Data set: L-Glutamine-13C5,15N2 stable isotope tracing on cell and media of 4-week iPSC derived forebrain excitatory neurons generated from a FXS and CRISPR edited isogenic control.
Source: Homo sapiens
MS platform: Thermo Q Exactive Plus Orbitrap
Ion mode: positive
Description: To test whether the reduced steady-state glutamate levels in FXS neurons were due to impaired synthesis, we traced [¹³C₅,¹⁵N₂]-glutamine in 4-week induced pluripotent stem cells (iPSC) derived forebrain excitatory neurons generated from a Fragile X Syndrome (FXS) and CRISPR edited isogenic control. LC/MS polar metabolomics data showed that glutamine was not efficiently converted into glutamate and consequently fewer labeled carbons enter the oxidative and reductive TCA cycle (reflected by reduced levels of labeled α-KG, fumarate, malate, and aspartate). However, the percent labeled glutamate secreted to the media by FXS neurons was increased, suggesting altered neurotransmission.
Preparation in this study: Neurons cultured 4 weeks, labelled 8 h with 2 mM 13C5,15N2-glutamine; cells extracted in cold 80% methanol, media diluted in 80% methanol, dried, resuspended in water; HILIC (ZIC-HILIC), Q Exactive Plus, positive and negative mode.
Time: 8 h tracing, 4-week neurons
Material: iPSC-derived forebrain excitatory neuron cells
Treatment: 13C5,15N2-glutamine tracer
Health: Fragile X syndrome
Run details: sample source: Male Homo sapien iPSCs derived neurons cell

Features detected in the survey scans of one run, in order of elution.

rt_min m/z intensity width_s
10.11 96.064 4.5e4 23
10.14 260.072 8.4e4 32
10.14 197.008 7.5e4 42
10.14 74.094 6.6e4 9
10.14 284.961 4.7e4 10
10.14 182.118 4.4e4 16
10.16 427.095 1.5e5 13
10.16 136.950 5.8e4 45
10.16 449.077 5.6e4 6
10.16 267.063 5.3e4 6
10.16 114.105 4.5e4 29
10.16 180.138 3.1e4 25
10.19 128.954 9.2e5 7
10.19 176.069 5.6e4 35
10.21 201.984 2.1e5 13
10.21 231.134 5.8e4 16
10.21 309.227 5.1e4 26
10.24 313.104 1.2e5 10
10.24 245.948 7.5e4 10
10.24 87.056 4.4e4 13
10.26 295.094 4.4e5 10
10.26 464.129 3.6e5 12
10.26 487.205 1.4e5 13
10.26 168.946 6.7e4 28
10.26 314.269 3.8e4 10
10.26 288.979 3.8e4 23
10.28 486.111 1.2e5 12
10.28 234.134 5.8e4 26
10.28 168.077 5.5e4 32
10.28 75.064 4.6e4 13
10.28 132.056 3.9e4 23
10.28 185.165 3.7e4 10
10.31 624.300 6.5e4 7
10.31 293.171 4.7e4 26
10.33 186.944 2.0e5 29
10.33 234.918 9.2e4 23
10.33 135.117 5.2e4 17
10.33 195.974 4.9e4 26
10.33 156.048 3.7e4 12
10.36 435.195 2.6e5 23
10.36 120.972 1.6e5 32
10.36 400.244 6.4e4 10
10.36 233.149 5.6e4 45
10.36 122.060 5.3e4 29
10.36 219.989 5.0e4 16
10.36 274.910 5.0e4 15
10.38 202.918 6.6e4 12
10.38 164.930 6.1e4 26
10.38 200.165 5.2e4 12
10.38 203.956 5.2e4 12
10.38 254.175 4.6e4 16
10.40 162.929 5.1e4 20
10.43 89.108 2.4e5 46
10.43 335.181 9.6e4 17
10.43 226.936 9.2e4 25
10.43 142.948 7.7e4 29
10.43 191.179 5.3e4 17
10.43 241.180 3.9e4 23
10.43 160.901 3.3e4 7
10.45 203.007 5.3e4 19
10.45 151.035 4.9e4 30
10.48 70.066 4.3e5 175
10.48 112.040 5.4e4 46
10.48 207.107 4.3e4 19
10.48 232.169 4.1e4 17
10.48 209.165 3.8e4 12
10.50 146.081 6.2e5 10
10.50 263.160 9.3e4 28
10.50 214.939 6.9e4 10
10.50 74.094 6.1e4 29
10.50 81.070 5.7e4 41
10.50 211.019 4.1e4 6
10.50 150.027 4.0e4 30
10.50 188.092 3.9e4 17
10.53 196.941 6.5e4 12
10.53 93.045 6.2e4 42
10.53 272.185 3.8e4 12
10.53 209.190 3.5e4 13
10.55 215.973 1.4e5 13
10.55 219.134 8.3e4 12
10.55 174.998 5.4e4 10
10.55 398.232 5.3e4 16
10.57 217.007 2.4e5 12
10.57 203.150 2.1e5 13
10.57 134.967 1.5e5 10
10.57 195.025 1.1e5 10
10.57 287.958 8.7e4 6
10.57 281.164 4.5e4 10
10.60 156.948 1.9e5 12
10.62 114.066 5.3e5 28
10.62 98.097 5.0e5 301
10.62 191.139 6.3e4 15
10.62 300.645 6.0e4 107
10.62 221.074 4.6e4 36
10.62 107.071 4.3e4 19
10.65 237.164 6.6e4 74
10.65 75.064 6.5e4 83
10.65 142.142 6.2e4 14
10.65 192.102 5.9e4 122
10.65 123.067 4.1e4 23
10.67 128.071 8.7e5 29
10.67 125.107 7.8e5 46
10.67 112.087 7.7e5 74
10.67 318.129 3.9e5 25
10.67 280.169 1.8e5 23
10.67 190.107 1.6e5 110
10.67 198.124 1.1e5 65
10.67 180.894 8.9e4 28
10.67 270.148 8.2e4 12
10.67 186.124 8.0e4 64
10.67 228.123 6.6e4 103
10.67 212.128 6.1e4 23
10.67 175.144 6.1e4 113
10.67 214.216 3.8e4 10
10.69 73.077 1.4e5 57
10.69 175.123 1.2e5 22
10.69 433.203 6.4e4 13
10.69 164.082 5.5e4 90
10.69 184.133 5.3e4 58
10.69 241.180 5.3e4 60
10.69 186.149 4.7e4 17
10.69 314.269 4.7e4 17
10.72 83.061 8.1e5 84
10.72 316.140 7.6e5 16
10.72 115.087 6.6e5 61
10.72 262.888 3.2e5 16
10.72 388.181 1.3e5 22
10.72 298.129 9.1e4 16
10.72 322.946 8.9e4 14
10.72 212.104 8.8e4 17
10.72 158.912 8.3e4 16
10.72 401.869 8.0e4 10
10.72 358.233 6.9e4 12
10.72 114.105 6.0e4 19
10.72 149.082 5.7e4 89
10.72 215.158 5.5e4 49
10.72 173.092 5.2e4 41
10.72 102.067 4.7e4 12
10.72 164.107 4.7e4 25
10.72 184.108 3.7e4 16
10.72 135.092 3.4e4 10
10.74 142.939 4.3e5 19
10.74 285.964 1.9e5 13
10.74 140.038 1.5e5 19
10.74 260.001 1.1e5 20
10.74 527.083 1.0e5 13
10.74 127.123 9.2e4 130
10.74 286.310 7.8e4 97
10.74 200.128 7.6e4 174
10.74 177.090 7.1e4 28
10.74 280.139 6.8e4 19
10.74 154.098 6.6e4 119
10.74 168.077 6.5e4 81
10.74 212.165 6.1e4 17
10.74 215.094 6.1e4 13
10.74 400.244 5.7e4 118
10.74 293.098 5.0e4 6
10.74 204.087 4.3e4 12
10.77 194.085 3.8e5 23
10.77 284.197 3.5e5 26
10.77 244.024 2.6e5 17
10.77 268.177 2.0e5 20
10.77 189.090 1.6e5 10
10.77 168.069 1.2e5 25
10.77 212.105 1.2e5 7
10.77 213.094 1.0e5 16
10.77 276.964 9.7e4 12
10.77 405.913 9.1e4 12
10.77 269.169 8.8e4 16
10.77 396.913 7.6e4 9
10.77 429.278 6.6e4 20
10.77 258.110 6.5e4 10
10.77 168.113 6.5e4 38
10.77 176.092 5.6e4 83
10.77 168.123 4.8e4 23
10.77 134.081 4.1e4 9
10.79 183.965 2.8e5 19
10.79 166.014 2.2e5 14
10.79 353.155 2.2e5 32
10.79 202.997 2.1e5 19
10.79 164.128 1.6e5 20
10.79 309.039 1.0e5 12
10.79 218.975 8.1e4 16
10.79 428.989 7.8e4 10
10.79 549.064 7.2e4 13
10.79 115.050 6.3e4 33
10.79 177.102 5.7e4 30
10.79 167.093 5.4e4 110
10.79 301.938 5.1e4 9
10.79 150.027 4.9e4 13
10.79 340.268 4.8e4 23
10.79 235.180 4.7e4 29
10.79 398.232 4.5e4 38
10.79 709.513 4.1e4 10
10.79 191.118 4.1e4 22
10.79 295.205 3.8e4 7
10.82 382.837 8.6e4 12
10.82 281.920 7.2e4 10
10.82 223.075 6.1e4 17
10.82 211.108 5.9e4 14
10.82 503.867 5.2e4 9
10.82 311.269 4.7e4 39
10.82 254.175 4.4e4 10
10.82 264.108 4.4e4 9
10.84 428.275 2.1e5 158
10.84 257.153 1.2e5 16
10.84 278.862 1.0e5 16
10.84 317.144 7.8e4 22
10.84 188.128 7.4e4 152
10.84 313.176 6.2e4 129
10.84 110.097 6.1e4 48
10.84 238.180 4.9e4 20
10.84 246.021 4.6e4 10
10.84 240.142 4.3e4 16
10.86 429.115 1.2e5 17
10.86 294.154 1.1e5 17
10.86 284.869 9.0e4 16
10.86 137.082 7.8e4 46
10.86 150.075 5.0e4 70
10.86 164.107 3.7e4 17
10.89 224.979 2.0e5 13
10.89 246.133 1.4e5 83
10.89 451.097 8.7e4 13
10.89 270.148 8.3e4 12
10.89 240.957 6.6e4 20
10.89 87.056 5.5e4 106
10.89 117.139 5.4e4 48
10.89 290.269 4.9e4 128
10.89 145.170 4.8e4 13
10.89 160.116 3.9e4 17
10.91 291.155 4.7e5 16
10.91 164.921 3.7e5 12
10.91 335.145 2.4e5 28
10.91 223.945 1.2e5 12
10.91 225.123 9.9e4 16
10.91 162.097 9.3e4 17
10.91 222.911 7.6e4 7
10.91 204.913 7.3e4 13
10.91 281.164 6.7e4 25
10.91 383.217 6.2e4 64
10.91 328.295 5.2e4 12
10.91 191.179 5.0e4 12
10.91 142.098 4.9e4 10
10.91 107.086 4.5e4 19
10.94 337.171 6.7e5 16
10.94 98.072 2.8e5 39
10.94 520.253 2.1e5 9
10.94 186.196 9.7e4 51
10.94 263.160 6.8e4 32
10.94 365.207 5.4e4 45
10.94 231.134 5.1e4 38
10.96 128.954 8.9e5 7
10.96 271.143 9.2e4 20
10.96 237.196 8.6e4 26
10.96 335.181 6.5e4 22
10.96 105.103 5.6e4 90
10.96 84.056 5.5e4 52
10.96 192.138 4.4e4 20
10.96 93.045 3.9e4 28
10.98 273.144 2.6e5 13
10.98 347.121 2.1e5 15
10.98 285.080 7.1e4 28
10.98 429.150 6.6e4 10
10.98 182.118 5.5e4 83
10.98 209.190 4.5e4 23
10.98 117.091 4.0e4 7
11.01 128.071 8.1e5 64
11.01 353.129 3.1e5 23
11.01 260.071 1.2e5 45
11.01 286.237 5.8e4 125
11.01 151.035 5.0e4 16
11.01 163.087 4.9e4 22
11.01 221.074 4.8e4 84
11.01 201.123 4.5e4 10
11.01 185.128 4.2e4 31
11.01 126.103 4.1e4 19
11.01 110.097 3.1e4 9
11.03 250.051 4.2e5 42
11.03 232.118 1.1e5 64
11.03 187.108 7.7e4 155
11.03 235.180 5.8e4 23
11.03 249.144 4.9e4 10
11.03 600.283 4.7e4 33
11.03 252.048 4.1e4 16
11.06 110.072 7.9e5 9
11.06 178.059 1.5e5 49
11.06 161.128 5.8e4 10
11.06 123.081 4.9e4 35
11.06 88.079 4.6e4 41
11.06 81.034 3.9e4 15
11.06 279.101 3.8e4 17
11.06 113.112 3.7e4 13
11.08 263.085 7.8e4 23
11.08 228.171 5.5e4 89
11.08 197.092 3.9e4 9
11.11 221.023 4.3e4 12
11.11 183.149 3.9e4 9
11.13 153.066 5.7e4 125
11.13 157.989 4.8e4 80
11.13 280.162 4.7e4 12
11.13 124.004 3.8e4 12
11.15 429.278 5.5e4 23
11.15 235.080 4.8e4 39
11.18 96.081 8.0e5 9
11.18 211.108 5.3e4 15
11.18 140.959 5.2e4 12
11.18 250.891 4.4e4 28
11.18 398.264 4.3e4 28
11.18 173.117 4.2e4 10
11.18 164.092 4.0e4 16
11.18 381.079 3.7e4 7
11.18 150.077 3.7e4 16
11.20 148.087 6.3e4 103
11.20 254.175 4.3e4 17
11.20 186.149 3.5e4 12
11.25 174.112 1.0e5 81
11.25 220.925 5.1e4 67
11.25 266.079 4.2e4 22
11.25 145.934 4.1e4 32
11.27 582.272 6.0e4 51
11.27 234.149 4.6e4 16
11.27 291.640 4.6e4 26
11.30 96.081 8.2e5 10
11.30 313.016 4.8e4 9
11.30 149.096 3.9e4 15
11.30 123.007 3.2e4 13
11.32 127.058 3.8e4 12
11.32 199.015 3.7e4 20
11.35 374.903 5.8e4 74
11.35 150.027 4.6e4 15
11.35 365.206 3.4e4 6
11.37 145.170 4.7e4 29
11.37 145.986 4.6e4 39
11.37 201.973 4.1e4 22
11.37 358.233 4.1e4 17
11.37 174.149 3.4e4 13
11.40 263.146 5.2e4 26
11.40 209.190 4.3e4 10
11.42 191.179 5.6e4 35
11.42 280.162 5.0e4 13
11.42 97.065 4.2e4 13
11.44 139.018 7.1e5 284
11.44 131.086 2.4e5 270
11.44 105.070 4.4e4 32
11.44 388.181 4.2e4 17
11.44 158.986 4.1e4 22
11.44 215.158 3.7e4 16
11.47 203.956 7.2e4 80
11.47 121.076 6.8e4 125
11.47 200.165 3.9e4 35
11.49 133.097 7.6e5 22
11.49 383.217 5.5e4 74
11.49 253.164 4.8e4 23
11.49 110.097 4.2e4 19
11.49 153.077 3.4e4 15
11.52 188.942 5.3e4 77
11.52 177.061 5.3e4 10
11.52 167.107 5.0e4 23
11.52 240.142 4.1e4 28
11.52 182.092 3.5e4 12
11.52 217.191 3.5e4 16
11.54 96.081 8.9e5 41
11.54 202.918 7.5e4 80
11.54 237.164 6.5e4 68
11.54 223.169 5.5e4 64
11.54 107.071 4.6e4 58
11.54 212.128 3.8e4 29
11.54 195.059 3.5e4 12
11.54 200.201 3.4e4 22
11.54 129.139 3.2e4 17
11.57 74.099 7.5e4 16
11.57 186.961 6.8e4 93
11.57 122.970 4.6e4 29
11.57 323.181 4.6e4 28
11.59 163.033 8.5e4 60
11.59 164.107 5.6e4 47
11.59 286.958 4.9e4 76
11.59 429.278 4.8e4 32
11.59 258.243 4.3e4 13
11.59 160.965 3.9e4 44
11.59 365.207 3.7e4 10
11.61 293.170 1.2e5 32
11.61 238.180 5.2e4 49
11.61 117.091 4.3e4 52
11.61 328.296 4.2e4 17
11.61 184.097 3.8e4 12
11.61 107.086 3.4e4 23
11.64 191.139 4.6e5 38
11.64 146.980 3.8e5 249
11.64 168.123 4.9e4 17
11.64 127.058 4.2e4 12
11.64 195.138 4.1e4 10
11.64 272.186 3.7e4 33
11.64 176.092 3.3e4 9
11.66 173.128 1.7e5 44
11.66 78.956 6.5e4 87
11.66 203.184 5.3e4 60
11.66 84.064 4.1e4 36
11.66 123.007 4.0e4 20
11.66 213.094 4.0e4 16
